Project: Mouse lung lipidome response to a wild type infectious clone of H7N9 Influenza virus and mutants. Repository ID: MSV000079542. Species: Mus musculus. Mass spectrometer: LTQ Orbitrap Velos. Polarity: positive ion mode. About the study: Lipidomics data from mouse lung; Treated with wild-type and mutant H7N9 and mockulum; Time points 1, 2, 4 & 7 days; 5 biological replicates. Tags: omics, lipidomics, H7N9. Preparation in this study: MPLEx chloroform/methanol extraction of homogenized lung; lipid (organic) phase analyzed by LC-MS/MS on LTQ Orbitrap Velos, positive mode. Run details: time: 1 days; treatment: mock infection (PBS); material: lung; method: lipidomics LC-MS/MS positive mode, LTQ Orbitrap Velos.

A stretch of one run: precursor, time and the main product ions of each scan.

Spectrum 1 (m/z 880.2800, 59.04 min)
mz = { 237.033,238.006,830.530,831.276 };
intensity = { 14,5,14,100 };

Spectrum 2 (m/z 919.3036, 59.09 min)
mz = { 265.328,305.199,451.344,499.445,559.663,561.551,575.609,576.588,580.133,585.534,586.468,587.515,686.751,695.663,711.289,734.656,735.514,744.108,749.490,757.847,758.812,785.608,799.584,827.612,832.815,834.811,837.651,841.771,856.851,859.598,860.627,861.757,873.026,887.644,900.943,901.934 };
intensity = { 6,6,7,7,6,12,43,21,6,47,27,9,20,6,6,7,8,10,6,32,9,6,10,8,24,100,7,13,7,59,15,19,6,8,28,17 };

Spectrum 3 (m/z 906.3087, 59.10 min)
mz = { 237.129,267.024,281.081,302.182,341.115,355.125,429.147,504.507,506.446,507.466,605.682,629.670,733.647,759.714,785.715,786.818,787.913,804.614,810.916,818.740,819.640,820.594,821.796,824.708,826.821,829.237,842.935,843.755,845.800,846.718,847.720,860.707,861.966,869.841,887.939,888.776 };
intensity = { 15,11,8,9,10,24,44,9,27,11,8,7,7,8,15,9,7,7,8,9,12,7,23,57,7,100,24,8,27,20,9,12,10,9,47,42 };

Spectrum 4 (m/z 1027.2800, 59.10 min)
mz = { 225.017,370.215,371.184,373.284,419.470,432.402,569.527,604.799,629.450,648.498,681.754,739.782,745.596,754.437,763.519,785.810,809.770,811.687,852.773,853.862,854.877,876.265,877.615,889.843,911.769,923.694,927.685,948.665,961.182,967.895,969.800,970.697,980.870,984.553,1008.870,1010.142 };
intensity = { 12,16,29,14,14,13,22,15,47,16,17,10,30,10,22,12,36,30,26,24,34,16,16,25,11,22,16,25,10,10,23,27,18,11,64,100 };

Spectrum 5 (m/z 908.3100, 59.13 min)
mz = { 267.021,281.127,304.013,306.049,341.080,355.133,371.176,429.216,445.286,503.230,504.531,506.370,579.508,603.689,623.414,627.643,647.483,784.705,796.897,805.844,806.751,808.666,820.793,821.850,822.764,823.697,825.908,826.856,830.561,831.397,847.761,848.856,849.957,872.518,889.810,890.880 };
intensity = { 18,19,22,37,26,18,18,23,16,14,20,20,18,24,13,18,57,20,15,19,19,17,16,31,31,18,40,40,23,100,17,28,21,17,82,91 };

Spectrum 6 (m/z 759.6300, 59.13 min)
mz = { 183.993,618.623,661.612,741.648 };
intensity = { 100,6,14,15 };

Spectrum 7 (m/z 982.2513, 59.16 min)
mz = { 222.937,249.036,250.980,265.059,266.993,281.061,284.998,297.110,325.020,327.009,341.049,355.026,371.087,371.925,415.223,429.142,433.380,445.183,503.109,519.189,595.061,725.047,920.248,964.123,965.029 };
intensity = { 5,10,7,10,25,54,5,10,13,5,56,99,100,5,7,53,9,79,13,25,7,4,5,12,9 };

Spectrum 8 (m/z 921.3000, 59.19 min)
mz = { 266.106,306.028,467.507,517.274,529.409,592.612,638.668,639.456,641.509,659.787,673.623,689.711,733.335,751.691,760.461,771.722,775.643,776.507,783.704,785.645,788.880,810.749,819.798,836.772,843.265,858.421,861.733,862.721,879.922,884.746,902.996,903.822 };
intensity = { 6,6,14,7,6,6,5,17,5,4,7,5,7,7,5,6,13,8,5,23,4,100,8,80,8,5,45,5,11,6,15,19 };

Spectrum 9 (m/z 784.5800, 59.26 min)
mz = { 601.608,643.696,724.790,725.606 };
intensity = { 15,11,12,100 };

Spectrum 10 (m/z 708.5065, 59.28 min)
mz = { 184.072,439.201,495.263,551.325,607.388,663.450 };
intensity = { 15,5,70,100,57,11 };

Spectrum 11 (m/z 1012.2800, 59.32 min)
mz = { 267.027,281.991,283.013,307.258,341.040,342.153,343.159,355.216,356.120,357.123,371.194,373.256,389.219,429.298,431.096,445.164,591.851,595.257,609.515,725.744,730.498,732.351,758.755,764.433,784.615,812.782,815.715,869.565,908.651,926.598,927.515,938.108,952.855,955.126,994.202,995.094 };
intensity = { 17,27,21,22,18,24,23,38,19,17,31,19,17,29,32,45,16,16,17,35,18,17,21,17,19,31,17,20,17,26,26,27,25,39,100,45 };

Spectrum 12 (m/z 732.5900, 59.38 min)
mz = { 184.008,340.288,364.278,365.270,366.284,368.287,392.315,393.319,394.311,591.599,714.668 };
intensity = { 37,5,11,12,7,4,13,22,12,100,11 };

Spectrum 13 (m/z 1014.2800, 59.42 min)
mz = { 269.038,282.132,370.955,373.296,420.447,629.752,632.700,731.727,747.610,751.585,784.604,810.751,818.797,824.309,829.712,835.852,838.866,855.793,868.250,869.866,875.877,892.737,899.821,929.653,932.670,939.859,951.768,952.663,954.102,954.955,955.980,970.441,981.766,982.910,996.081,996.963 };
intensity = { 8,9,10,16,9,11,10,7,7,12,24,100,13,8,9,15,15,11,8,8,8,8,7,10,9,14,14,12,37,8,18,15,10,10,49,45 };

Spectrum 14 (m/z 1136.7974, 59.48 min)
mz = { 632.717,650.578,794.750,854.662,956.886,974.171,974.807,1077.984,1118.221,1118.968,1119.623 };
intensity = { 38,12,10,4,7,4,5,5,6,100,5 };

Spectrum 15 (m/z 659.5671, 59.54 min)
mz = { 255.159,313.180,319.280,321.335,336.262,375.257,376.254,377.404,383.413,389.299,397.349,411.207,423.238,459.388,467.323,496.514,527.635,547.421,560.478,561.544,569.600,571.569,583.396,585.564,599.686,601.644,603.422,614.502,615.586,625.726,627.308,640.717,641.600,642.481,643.270,651.273 };
intensity = { 6,11,15,9,27,7,6,7,5,7,5,6,6,5,5,5,10,10,5,15,6,5,9,15,39,18,6,6,7,6,8,14,100,37,7,6 };

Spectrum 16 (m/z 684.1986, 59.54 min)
mz = { 149.044,167.055,221.083,223.062,225.042,239.094,266.283,281.050,285.008,299.061,341.017,355.069,359.027,400.983,418.994,429.087,475.002 };
intensity = { 30,6,37,6,30,18,4,12,24,16,61,59,100,11,7,33,6 };

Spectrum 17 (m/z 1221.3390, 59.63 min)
mz = { 281.169,355.249,356.115,429.271,431.137,477.779,503.083,577.268,579.352,659.525,823.721,914.726,1170.719,1186.027,1187.453,1204.228,1205.090 };
intensity = { 7,6,12,24,4,5,7,7,7,18,10,18,11,7,100,8,6 };

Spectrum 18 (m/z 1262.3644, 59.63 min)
mz = { 367.261,461.314,489.284,495.689,503.153,539.509,573.506,613.409,686.699,751.529,757.189,790.767,844.286,900.401,957.703,970.883,987.044,1068.702,1145.071,1177.693,1203.955,1244.931,1245.923 };
intensity = { 13,23,11,21,16,13,14,20,6,12,10,9,26,14,13,15,15,6,5,11,24,100,67 };

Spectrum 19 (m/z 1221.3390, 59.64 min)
mz = { 342.131,356.081,429.188,606.781,904.322,947.309,967.807,1059.995,1138.744,1140.137,1160.938,1170.230,1185.082,1186.377,1203.111 };
intensity = { 6,9,32,9,11,5,5,8,5,7,11,8,15,100,17 };

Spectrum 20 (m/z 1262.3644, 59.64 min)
mz = { 401.148,415.283,437.223,465.344,478.301,579.615,587.606,614.895,625.377,635.372,725.709,826.657,883.902,910.880,925.399,954.891,961.527,970.792,1067.825,1068.775,1164.338,1220.643,1243.868,1244.745 };
intensity = { 8,14,4,8,13,7,14,12,11,6,9,6,8,5,6,14,9,36,15,6,16,16,100,94 };

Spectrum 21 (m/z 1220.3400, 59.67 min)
mz = { 281.151,286.156,327.025,341.039,371.077,383.328,429.227,503.222,523.722,725.617,815.514,830.428,967.382,979.388,1027.962,1045.957,1084.492,1102.217,1163.222,1185.241,1202.117,1203.240 };
intensity = { 6,8,12,18,8,7,32,24,5,17,14,6,8,5,17,18,5,15,11,100,6,17 };

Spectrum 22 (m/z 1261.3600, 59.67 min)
mz = { 632.309,790.680,792.702,877.614,909.190,946.074,954.912,984.025,1030.186,1157.972,1215.917,1231.719,1243.758,1244.459 };
intensity = { 16,9,15,24,11,10,24,18,21,8,8,4,100,12 };

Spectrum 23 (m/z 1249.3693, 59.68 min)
mz = { 281.089,296.064,324.993,326.036,341.011,342.154,343.031,355.084,357.116,373.249,429.231,430.177,431.160,445.330,446.426,503.284,504.134,515.314,520.187,651.896,653.195,811.800,815.228,948.573,1170.870,1187.336 };
intensity = { 17,6,7,16,17,11,7,96,46,6,83,100,7,27,8,62,34,6,15,8,11,5,5,13,9,85 };

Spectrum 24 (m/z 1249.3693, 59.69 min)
mz = { 265.046,265.945,269.148,281.057,282.351,325.071,326.994,341.052,342.081,355.027,356.064,371.269,372.181,429.232,430.100,445.199,446.141,503.202,504.163,519.263,577.312,578.311,652.081,860.348,873.025,875.791,958.049,1184.738,1186.440 };
intensity = { 14,16,25,58,5,27,7,56,19,89,57,32,7,100,99,8,29,70,33,13,18,4,13,5,8,17,8,16,68 };

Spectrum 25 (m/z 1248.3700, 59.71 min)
mz = { 267.086,281.112,325.070,327.061,341.073,355.138,355.962,371.197,429.124,429.906,445.180,503.158,505.072,574.545,577.306,651.248,673.647,725.221,795.855,827.975,1017.009,1112.405,1169.572,1171.660,1185.377,1209.829,1218.718,1230.957 };
intensity = { 10,39,10,7,16,83,4,18,100,10,27,83,5,5,6,9,4,5,6,8,5,5,5,4,61,5,6,5 };

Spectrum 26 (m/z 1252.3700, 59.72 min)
mz = { 265.975,267.008,280.953,282.998,314.065,341.105,343.057,355.133,356.006,357.214,358.049,359.188,372.170,416.185,417.036,429.272,430.113,431.173,447.240,504.101,505.465,506.075,506.786,639.659,654.459,799.957,810.737,819.143,946.266,996.113,1188.073,1189.406,1192.173,1208.964,1220.951 };
intensity = { 10,19,46,20,6,13,17,94,36,35,13,27,70,20,34,100,76,52,56,25,45,25,11,39,17,23,18,13,18,15,26,89,12,10,23 };

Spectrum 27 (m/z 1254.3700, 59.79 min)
mz = { 268.120,281.070,341.179,343.996,355.124,356.051,357.066,359.020,374.363,395.282,416.158,429.068,430.206,431.193,433.050,503.237,504.135,505.318,507.113,729.004,811.730,966.008,990.864,1142.877,1174.382,1182.570,1190.394,1191.337,1194.221,1196.179,1196.869,1198.630,1204.947,1223.120,1236.174,1245.143 };
intensity = { 20,24,15,37,41,38,54,10,16,23,12,14,11,85,42,27,29,76,49,16,9,11,14,16,73,12,42,100,36,10,50,43,11,33,32,56 };

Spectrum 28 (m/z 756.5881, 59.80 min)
mz = { 337.265,364.255,365.295,367.304,390.288,392.275,393.315,418.290,420.315,573.530,615.606,697.521,738.646 };
intensity = { 7,30,19,23,91,63,14,7,39,15,16,100,30 };

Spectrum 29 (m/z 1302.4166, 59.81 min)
mz = { 361.120,483.235,611.324,653.381,811.642,928.138,952.912,995.648,996.967,997.811,1012.874,1084.114,1117.041,1183.953,1184.999,1211.065,1229.392,1241.649,1243.995,1259.824,1284.888 };
intensity = { 9,7,10,4,7,15,12,4,100,5,28,14,5,25,8,16,11,10,8,9,7 };

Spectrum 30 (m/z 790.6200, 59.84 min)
mz = { 183.982,184.997,186.012,605.624,649.559,747.514,790.616 };
intensity = { 100,24,7,6,11,9,9 };
